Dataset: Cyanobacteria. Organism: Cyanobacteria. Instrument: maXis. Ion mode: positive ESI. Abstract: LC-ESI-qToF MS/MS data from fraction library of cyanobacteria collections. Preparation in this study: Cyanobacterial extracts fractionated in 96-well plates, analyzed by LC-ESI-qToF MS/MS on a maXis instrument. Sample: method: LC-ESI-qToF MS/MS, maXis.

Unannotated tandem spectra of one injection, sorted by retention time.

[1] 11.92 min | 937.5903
227.0585;50 363.0998;47 431.1288;92 471.4386;44 499.4448;47 509.4628;43 510.4604;47 521.4647;50 522.8367;57 540.4763;57 553.4841;61 553.5220;46 557.4823;44 564.5244;57 567.4987;52 585.5249;46 596.5612;100 622.5338;64

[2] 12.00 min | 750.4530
159.0361;8 227.0591;9 232.2823;4 246.1021;4 390.3549;4 421.0855;4 514.6203;5 611.1533;4 637.5961;4 683.7624;5 693.6771;4 709.7228;100 710.7283;25 711.7222;46 712.7220;17 713.7248;6 747.1974;8 748.2064;8

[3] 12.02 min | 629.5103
108.1433;23 122.1603;17 146.1268;17 185.2281;18 214.2535;19 227.0606;100 319.3702;18 363.1011;28 431.1210;35 497.1667;31 499.1409;24 571.3154;18 625.9532;19 626.7928;20 627.6761;29 627.7591;39 627.8116;20 627.9036;18

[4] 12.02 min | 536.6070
130.0488;100 227.0589;88 230.0695;62 259.9102;74 266.0908;88 337.0924;55 352.2482;58 402.1239;95 405.1155;53 419.3264;53 432.1254;53 453.4251;55 493.7546;59 494.8124;54 533.6139;70 533.7321;55 534.6599;54 534.7490;95

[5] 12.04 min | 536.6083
131.0417;21 227.0569;44 266.0842;100 301.0167;20 337.0945;21 399.3576;25 402.1322;22 453.9974;60 454.7523;23 459.1910;21 464.4617;23 481.4959;22 492.7832;27 497.2193;24 533.6017;31 533.7202;33 534.7161;45 534.8463;81

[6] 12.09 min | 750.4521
709.7374;100 710.7408;49 711.7380;57 712.7397;21

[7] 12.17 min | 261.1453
189.8300;95 203.1959;86 217.2393;100 244.8830;86 259.2171;86 259.2555;93

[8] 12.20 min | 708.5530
383.3251;10 439.4140;34 440.4168;16 495.5036;100 496.5078;34 497.5099;14 551.5914;78 552.5958;30 553.5972;5 607.6802;15 608.6922;23 609.6910;6 663.7735;70 664.7783;35 665.7806;13 705.7557;5 705.9028;5 706.8246;6

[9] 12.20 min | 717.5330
138.0945;6 139.1028;7 198.1451;6 211.1594;17 225.1775;7 295.2890;6 301.3566;13 343.3923;5 393.4616;6 394.4619;8 407.4791;12 408.4698;6 415.4425;6 649.8141;100 650.8178;58 651.8237;13 671.8063;14 672.8141;8

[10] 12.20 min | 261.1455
93.1005;81 163.8528;74 259.1566;65 259.2128;70 259.2446;100 259.3201;67

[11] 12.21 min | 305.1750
175.0570;93 202.2094;98 235.2347;100 303.2924;64

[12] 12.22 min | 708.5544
383.3185;6 439.4107;23 440.4135;7 495.5002;100 496.5029;29 497.5034;7 551.5898;47 552.5941;25 553.5952;5 607.6814;17 608.6827;9 663.7679;64 664.7715;31 665.7751;12

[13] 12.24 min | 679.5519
439.4113;31 440.4116;21 495.4999;100 496.5000;38 497.5107;16 519.6132;33 551.5891;59 552.5958;27 553.5944;12 607.6754;13 608.6693;13 631.8209;18 633.7882;12 663.6901;13 663.7687;94 664.7714;57 665.7906;16 677.8360;13

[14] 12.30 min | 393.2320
158.9248;100 183.9456;45 188.9372;53 218.0186;64 219.0482;44 265.9039;43 338.1577;56 342.8765;41 391.0641;56 391.1074;41 391.2412;43

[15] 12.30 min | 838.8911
172.0655;11 173.0351;100 174.0447;12 175.0829;27 176.1197;13 179.0687;11 223.0752;11 226.8966;35 294.8755;11 362.8369;11 498.7832;14 566.7585;20 702.7028;27 771.3024;13 772.3188;11 836.8779;11 837.2687;16 837.3219;15

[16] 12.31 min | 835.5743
90.9566;10 173.0362;100 174.0334;10 177.1062;7 178.1087;7 226.8966;45 270.9216;8 324.0360;8 362.8442;12 392.9594;7 430.8107;11 460.7336;7 498.7823;10 566.7509;30 670.7359;9 702.7032;22 770.6552;9 833.2320;9

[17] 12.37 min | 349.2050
128.9232;65 182.0352;68 209.2545;51 230.7929;63 289.2366;46 347.3499;91 347.3851;68 347.4196;100

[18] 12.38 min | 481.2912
140.1288;100 157.1829;81 180.0022;92 184.9801;75 227.0669;66 329.3276;64 393.1451;66 439.5068;66 441.3618;75 441.5129;79 442.5110;79 449.5297;72 479.4917;85 479.5830;68

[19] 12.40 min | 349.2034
117.1089;20 165.8344;16 195.1919;28 256.0034;18 261.2281;20 281.1574;16 288.2077;21 289.3139;20 307.3120;16 337.6735;18 346.4288;19 347.2850;35 347.3391;92 347.4222;100

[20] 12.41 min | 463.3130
146.9253;22 159.0408;41 189.1510;25 193.1723;30 196.0913;19 218.2090;25 226.8595;21 227.0578;100 230.2272;23 260.2542;27 266.0866;23 325.2079;29 333.3161;23 371.4231;22 385.4221;20 393.3909;19 461.4688;21 461.5283;25

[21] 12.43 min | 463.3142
139.1827;23 158.9952;100 173.8228;22 227.0048;75 260.1669;24 282.1131;23 304.2912;21 326.9644;22 329.0175;28 393.3015;27 394.3072;23 395.2248;27 403.4187;22 424.3288;22 427.3602;26 430.8775;21 460.4285;21 461.1405;26

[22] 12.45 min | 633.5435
90.9743;10 158.9600;47 207.1420;12 209.0397;10 226.9480;89 247.2079;18 263.1828;12 362.9241;100 363.9288;16 364.9502;12 430.9100;71 432.9183;18 432.9672;11 498.8898;19 499.9072;11 504.3954;13 536.5654;10 631.4753;14

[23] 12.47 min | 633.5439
119.0800;4 142.0764;5 158.9630;38 218.8090;5 226.9506;92 251.1198;5 294.9330;15 355.9277;5 362.9251;92 363.9351;7 430.9131;100 432.9274;6 498.9050;18 499.8955;7 566.8879;10 569.3073;9 627.3586;4 631.4811;12

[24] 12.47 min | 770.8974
158.9634;42 165.1699;10 176.1010;12 226.8993;15 226.9510;100 272.1638;11 294.9339;14 362.9217;34 430.9133;65 443.2410;11 498.9005;40 566.8931;32 567.8866;10 633.5094;41 634.5071;27 634.8706;17 702.8570;19 730.0382;11

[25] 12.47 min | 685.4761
122.1027;18 185.1306;17 185.8842;18 195.0024;19 242.9119;17 248.1575;16 260.1056;22 283.2646;17 289.1706;16 305.1574;16 379.9302;17 423.2127;16 493.3969;18 529.9344;17 568.7020;18 681.5554;19 682.6340;23 683.4330;100

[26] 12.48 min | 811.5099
146.1139;75 158.9549;26 187.1482;28 226.9493;74 265.9545;56 362.9315;39 400.3751;28 403.8314;28 430.9165;31 555.2193;99 556.2270;29 557.2174;30 583.2527;100 584.2624;38 614.3557;28 809.3713;29 809.5165;28 809.6683;52

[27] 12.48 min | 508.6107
127.0138;52 151.9671;62 160.8349;58 219.9558;62 254.2836;56 255.9940;61 256.2934;70 257.0140;64 271.3239;56 284.2939;58 292.1056;66 372.1570;56 381.1882;56 439.1304;57 441.2928;100 445.3638;56 459.2216;53 505.3264;81

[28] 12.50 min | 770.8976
159.0027;25 227.0064;88 228.0101;10 235.1886;9 295.0110;10 363.0132;49 364.0088;13 431.0184;45 432.0256;9 499.0215;100 567.0282;59 568.0378;16 633.6644;43 634.6678;17 635.0292;17 703.0405;20 767.7275;9 770.8875;12

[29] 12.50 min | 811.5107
146.1526;21 227.0038;28 266.0332;24 273.2438;25 329.1011;18 363.0273;15 371.2519;16 390.9383;15 472.4897;17 541.0319;24 555.3591;52 556.3647;29 583.3990;100 584.0190;18 584.3925;23 589.6028;29 676.7109;18 809.7250;21

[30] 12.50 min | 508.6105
201.0080;60 227.0037;85 244.1455;60 304.2104;57 331.2157;63 342.9354;69 355.3353;60 369.9665;57 371.2661;78 371.9026;63 372.2673;100 422.3093;63 438.3367;84 439.2501;78 441.3649;65 442.8675;60 465.5266;68 505.4665;75

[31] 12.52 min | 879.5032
158.9722;21 217.1135;14 226.9646;33 243.9606;14 348.2816;17 362.9466;16 430.9367;20 466.5606;16 583.2869;23 584.2955;18 605.9305;13 608.9178;16 741.9012;16 811.5108;100 812.5146;34 813.5141;28 877.7838;15 879.5034;76
